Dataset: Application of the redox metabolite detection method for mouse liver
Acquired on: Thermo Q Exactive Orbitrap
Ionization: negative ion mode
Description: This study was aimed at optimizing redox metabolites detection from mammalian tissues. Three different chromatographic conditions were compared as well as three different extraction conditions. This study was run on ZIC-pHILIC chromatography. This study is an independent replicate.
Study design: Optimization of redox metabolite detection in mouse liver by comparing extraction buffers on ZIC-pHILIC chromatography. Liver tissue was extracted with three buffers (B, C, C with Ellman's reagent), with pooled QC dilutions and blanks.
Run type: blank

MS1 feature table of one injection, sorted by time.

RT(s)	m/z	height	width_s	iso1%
43	93.019	3.9e4	60	-
43	903.947	3.4e4	20	-
43	245.918	2.6e4	6	-
43	703.957	2.5e4	6	-
43	167.038	2.5e4	14	-
43	249.171	2.5e4	9	-
43	72.993	2.4e4	6	-
43	192.103	2.2e4	8	-
43	235.954	2.1e4	12	-
43	351.472	2.0e4	6	-
43	170.833	2.0e4	12	-
43	321.174	1.9e4	5	-
43	478.264	1.8e4	9	-
43	248.080	1.7e4	6	-
44	381.232	1.8e4	24	-
44	197.082	2.4e4	18	-
44	177.056	1.9e4	9	-
44	112.004	1.7e4	11	-
46	75.045	4.3e4	160	-
46	240.059	2.5e4	9	-
46	191.129	2.4e4	18	-
46	98.972	2.2e4	11	-
46	307.195	1.8e4	5	-
47	165.092	2.8e4	14	-
47	234.872	2.6e4	9	-
47	290.987	2.5e4	15	-
47	109.077	1.8e4	15	-
47	313.931	1.7e4	5	-
49	109.030	3.0e4	100	-
49	132.030	2.9e4	30	-
49	140.035	2.8e4	24	-
49	236.096	2.4e4	8	-
49	126.056	2.4e4	12	-
49	156.067	2.2e4	9	-
49	366.941	2.2e4	8	-
49	291.027	2.1e4	11	-
49	178.044	1.9e4	11	-
49	162.020	1.8e4	9	-
49	147.045	1.8e4	9	-
49	229.144	1.7e4	12	-
